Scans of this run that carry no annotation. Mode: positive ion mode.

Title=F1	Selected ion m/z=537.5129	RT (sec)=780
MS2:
91.0035 | 0.014; 193.7778 | 0.016; 200.9018 | 0.015; 256.3195 | 0.023; 260.1680 | 0.016; 277.1363 | 0.018; 282.3452 | 0.028; 283.3477 | 0.022; 290.8751 | 0.023; 343.8913 | 0.018
347.0581 | 0.015; 369.2846 | 0.033; 370.2881 | 0.016; 371.2906 | 0.021; 381.8824 | 0.016; 382.8904 | 0.017; 390.9330 | 0.017; 409.1996 | 0.017; 444.8932 | 0.016; 463.3381 | 0.015
489.5501 | 0.014; 491.2319 | 0.019; 491.4346 | 0.016; 517.3015 | 0.014; 517.5276 | 0.015; 533.1015 | 0.018; 535.4556 | 0.024; 537.5126 | 1.000

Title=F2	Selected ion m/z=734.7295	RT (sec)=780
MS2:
86.1180 | 0.039; 133.1150 | 0.033; 148.1002 | 0.042; 183.8595 | 0.039; 184.1145 | 1.000; 185.1196 | 0.062; 195.1390 | 0.036; 216.9770 | 0.030; 231.2248 | 0.031; 261.2337 | 0.034
313.3562 | 0.030; 496.4554 | 0.042; 537.5131 | 0.062; 731.8040 | 0.034; 734.7315 | 0.134

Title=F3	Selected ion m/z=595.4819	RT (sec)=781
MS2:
115.1032 | 0.081; 133.0462 | 0.133; 177.1291 | 0.081; 227.1617 | 0.088; 230.2825 | 0.127; 254.0444 | 0.094; 283.3464 | 0.090; 284.3277 | 0.078; 285.3343 | 0.076; 296.1919 | 0.078
313.2647 | 0.080; 336.2985 | 0.095; 340.4236 | 0.074; 381.2144 | 0.094; 439.4336 | 0.113; 459.0303 | 0.078; 465.3387 | 0.083; 537.0261 | 0.097; 537.5135 | 1.000; 537.6048 | 0.076
538.5107 | 0.189; 539.5185 | 0.115; 540.5405 | 0.090; 541.5439 | 0.088; 557.1486 | 0.097; 593.4703 | 0.097; 593.5284 | 0.085; 593.6581 | 0.094

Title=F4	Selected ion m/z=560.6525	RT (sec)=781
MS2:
105.0409 | 0.309; 125.0634 | 0.287; 153.1176 | 0.287; 155.0797 | 0.214; 218.9990 | 0.320; 308.1915 | 0.247; 311.1409 | 0.202; 330.9485 | 0.247; 336.2940 | 0.197; 379.3472 | 0.270
382.3852 | 0.281; 399.3569 | 0.259; 402.3821 | 0.236; 419.3514 | 0.225; 429.3814 | 0.253; 445.3680 | 0.208; 458.4187 | 0.292; 505.1692 | 0.185; 515.4808 | 1.000; 515.5757 | 0.337
516.4894 | 0.242; 517.4873 | 0.236; 538.3625 | 0.264; 539.5118 | 0.185; 543.5184 | 0.225; 557.6412 | 0.191; 557.6769 | 0.191; 560.6558 | 0.202

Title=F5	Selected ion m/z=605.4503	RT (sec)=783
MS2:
120.0981 | 0.073; 123.1365 | 0.057; 173.1715 | 0.063; 254.9808 | 0.052; 278.2223 | 0.052; 295.3424 | 0.059; 306.7903 | 0.051; 319.2153 | 0.070; 323.2772 | 0.054; 327.2173 | 0.088
329.1458 | 0.068; 342.2410 | 0.055; 363.1987 | 0.061; 369.2475 | 0.060; 439.1855 | 0.063; 486.4666 | 0.074; 513.4271 | 0.051; 530.6822 | 0.055; 536.5003 | 0.050; 537.4515 | 1.000
538.4560 | 0.358; 538.5790 | 0.075; 539.4535 | 0.313; 540.4443 | 0.052; 541.4246 | 0.061; 602.5201 | 0.070; 602.6469 | 0.055; 603.4723 | 0.193

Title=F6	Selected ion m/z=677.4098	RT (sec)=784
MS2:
132.0697 | 0.117; 133.0859 | 0.123; 136.0861 | 0.117; 162.9949 | 0.091; 165.1107 | 0.136; 166.0981 | 0.139; 175.0515 | 0.100; 253.1565 | 0.100; 283.2578 | 0.097; 313.2597 | 0.119
350.7360 | 0.115; 364.9759 | 0.091; 505.7295 | 0.095; 533.2697 | 0.151; 535.3512 | 0.089; 537.3925 | 0.526; 537.8931 | 0.097; 538.3976 | 0.353; 539.3977 | 0.206; 539.4525 | 0.108
540.3865 | 0.115; 544.3437 | 0.087; 631.4109 | 0.134; 674.5093 | 0.100; 675.3046 | 0.106; 675.4441 | 0.134; 675.5526 | 0.130; 677.4086 | 1.000

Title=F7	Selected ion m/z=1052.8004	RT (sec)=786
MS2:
157.1180 | 0.038; 300.8909 | 0.052; 385.1039 | 0.030; 391.0012 | 0.045; 435.2101 | 0.038; 464.2174 | 0.033; 467.6801 | 0.035; 492.0416 | 0.044; 492.2356 | 0.030; 532.3385 | 0.038
534.9836 | 0.045; 535.1721 | 0.034; 537.2573 | 0.042; 537.3934 | 1.000; 537.5798 | 0.033; 537.9658 | 0.033; 538.3949 | 0.493; 538.4952 | 0.048; 539.3953 | 0.267; 539.4868 | 0.039
540.3864 | 0.033; 541.6573 | 0.041; 543.3750 | 0.034; 543.9961 | 0.035; 852.5743 | 0.032; 880.5090 | 0.032; 895.7158 | 0.030; 1011.0163 | 0.030

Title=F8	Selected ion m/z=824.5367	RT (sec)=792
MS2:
146.9818 | 0.153; 164.0077 | 0.114; 226.9737 | 0.111; 264.2709 | 0.185; 265.2847 | 0.088; 275.2779 | 0.088; 294.9440 | 0.092; 311.1269 | 0.091; 362.9314 | 0.153; 456.8233 | 0.088
537.3971 | 0.102; 573.4846 | 0.166; 601.5358 | 0.117; 630.3400 | 0.103; 630.6127 | 0.113; 648.6288 | 0.214; 649.6191 | 0.092; 692.6821 | 0.099; 694.4919 | 0.127; 695.5206 | 0.147
696.5223 | 0.108; 697.4761 | 0.167; 698.4691 | 0.088; 756.5446 | 1.000; 757.5496 | 0.318; 758.5656 | 0.186; 820.5317 | 0.135; 822.5413 | 0.108

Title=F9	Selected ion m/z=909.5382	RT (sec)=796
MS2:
86.1001 | 0.131; 138.8194 | 0.134; 145.0426 | 0.151; 184.0670 | 0.136; 226.9510 | 0.228; 244.9185 | 0.159; 250.0972 | 0.161; 253.2729 | 0.164; 283.0192 | 1.000; 317.9167 | 0.149
341.3047 | 0.164; 342.3181 | 0.186; 352.9164 | 0.136; 394.2575 | 0.127; 396.8114 | 0.144; 439.9618 | 0.144; 527.3587 | 0.141; 537.4954 | 0.144; 613.6681 | 0.169; 628.5377 | 0.350
628.6252 | 0.144; 631.9634 | 0.141; 634.7148 | 0.154; 651.5302 | 0.136; 782.5684 | 0.151; 783.5644 | 0.221; 832.6698 | 0.337; 909.5323 | 0.481

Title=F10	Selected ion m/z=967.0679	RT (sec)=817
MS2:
234.8825 | 0.123; 245.9468 | 0.108; 247.9930 | 0.112; 256.1288 | 0.116; 279.9355 | 0.108; 288.1230 | 0.116; 293.9831 | 0.120; 302.8181 | 0.112; 324.8810 | 0.112; 356.9207 | 0.116
365.8310 | 0.123; 468.1273 | 0.110; 508.2138 | 0.108; 524.1104 | 0.185; 781.4091 | 0.112; 787.1207 | 0.123; 787.2099 | 0.110; 788.6663 | 0.110; 804.4761 | 0.123; 807.6366 | 0.209
811.3241 | 0.112; 813.6415 | 0.112; 854.6594 | 0.146; 860.5331 | 0.123; 921.7822 | 0.112; 922.0139 | 1.000; 923.0055 | 0.456; 924.0134 | 0.153

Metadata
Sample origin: Mus musculus
Acquired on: maXis
Genotype: germ free
Health: healthy
Extract: methanol-water (1:1)
Sex: female
Method: extraction methanol-water (1:1); C18 positive ESI
Dataset: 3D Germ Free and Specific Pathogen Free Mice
